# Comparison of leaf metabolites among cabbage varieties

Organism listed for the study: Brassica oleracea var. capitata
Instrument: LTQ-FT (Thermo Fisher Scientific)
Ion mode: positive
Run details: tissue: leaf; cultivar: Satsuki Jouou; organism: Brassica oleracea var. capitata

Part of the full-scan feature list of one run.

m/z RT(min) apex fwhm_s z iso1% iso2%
142.097 16.16 6.7e3 17 - - -
342.175 16.20 1.6e4 8 - - -
266.233 16.23 3.3e4 13 - - -
294.263 16.23 1.5e4 36 - - -
342.167 16.23 7.6e3 8 - - -
810.398 16.26 4.1e4 295 - - -
342.175 16.26 3.6e4 6 - - -
811.919 16.26 3.1e4 134 - - -
249.206 16.26 1.8e4 21 - - -
224.185 16.26 1.5e4 11 - - -
1104.702 16.26 8.2e3 12 - - -
834.909 16.26 8.1e3 40 - - -
266.232 16.29 4.6e4 143 - - -
810.373 16.29 3.8e4 404 - - -
1123.677 16.32 4.0e4 104 1 73 -
1120.727 16.37 3.4e4 109 - - -
1148.758 16.37 9.3e3 31 - - -
819.414 16.37 7.3e3 28 - - -
810.874 16.40 3.3e4 407 - - -
469.339 16.40 8.8e3 71 - - -
382.029 16.44 1.7e4 25 - - -
391.283 16.44 7.9e3 18 - - -
378.039 16.47 3.2e4 12 - - -
224.185 16.47 1.5e4 15 - - -
812.419 16.47 1.1e4 59 - - -
448.181 16.49 1.6e4 6 - - -
294.264 16.49 1.5e4 56 - - -
811.902 16.49 9.0e3 27 - - -
610.305 16.49 7.2e3 58 - - -
236.184 16.52 5.6e4 24 - - -
495.114 16.52 9.1e3 34 - - -
818.396 16.52 8.5e3 36 - - -
195.087 16.52 8.4e3 21 - - -
638.280 16.54 1.6e4 12 - - -
308.000 16.54 1.1e4 41 - - -
379.045 16.54 8.0e3 9 - - -
709.197 16.59 3.3e4 9 - - -
987.462 16.59 3.0e4 14 2 93 -
249.206 16.59 1.7e4 18 - - -
224.185 16.59 1.6e4 23 - - -
425.066 16.59 1.3e4 9 - - -
496.053 16.59 1.1e4 12 - - -
963.316 16.59 7.1e3 13 - - -
963.376 16.62 4.4e4 14 1 60 -
355.109 16.62 3.9e4 12 - - -
382.029 16.62 1.9e4 11 - - -
1495.743 16.62 1.4e4 65 - - -
372.125 16.62 1.4e4 11 - - -
559.109 16.62 1.3e4 9 - - -
223.579 16.62 8.8e3 21 - - -
355.086 16.62 7.1e3 14 - - -
381.035 16.64 2.3e4 27 - - -
730.684 16.67 2.9e4 7 - - -
730.851 16.67 2.8e4 9 - - -
308.000 16.73 1.4e4 22 - - -
469.353 16.76 3.9e4 22 1 50 -
541.281 16.76 1.3e4 39 - - -
611.275 16.76 6.7e3 12 - - -
1120.727 16.81 3.0e4 31 - - -
1146.752 16.81 2.1e4 22 - - -
195.087 16.81 1.0e4 19 - - -
249.206 16.84 1.5e4 11 - - -
818.914 16.84 1.4e4 25 - - -
235.183 16.87 3.6e4 6 - - -
198.185 16.87 1.4e4 38 - - -
607.263 16.87 1.1e4 11 - - -
376.042 16.91 3.8e4 297 - - -
354.189 16.91 3.3e4 10 - - -
1139.650 16.91 1.4e4 16 - - -
1119.650 16.91 1.0e4 22 - - -
223.576 16.91 9.3e3 14 - - -
1121.730 16.91 8.7e3 24 - - -
266.228 16.91 7.7e3 87 - - -
1147.756 16.94 1.5e4 16 - - -
610.273 16.94 1.4e4 29 - - -
224.185 16.97 1.6e4 23 - - -
811.376 16.97 1.5e4 269 2 53 -
354.183 16.97 1.4e4 8 - - -
551.852 16.97 1.4e4 19 - - -
236.184 17.00 5.3e4 27 - - -
300.201 17.00 2.3e4 8 - - -
382.029 17.00 2.1e4 43 - - -
246.122 17.10 4.9e4 9 - - -
857.229 17.10 3.6e4 5 - - -
857.201 17.10 3.2e4 7 - - -
246.119 17.10 2.8e4 10 - - -
249.206 17.10 1.8e4 17 - - -
371.115 17.10 1.2e4 9 - - -
1118.245 17.13 4.5e4 11 1 67 -
573.201 17.13 4.3e4 11 1 46 -
1101.219 17.16 5.1e4 9 - - -
1034.445 17.16 3.3e4 17 1 78 -
207.159 17.16 1.6e4 15 - - -
1057.341 17.19 4.8e4 17 1 56 -
544.014 17.19 3.8e4 19 - - -
555.053 17.19 3.4e4 14 - - -
914.134 17.19 2.0e4 8 - - -
369.119 17.22 3.7e4 12 - - -
914.104 17.22 2.6e4 12 - - -
449.055 17.22 2.1e4 14 - - -
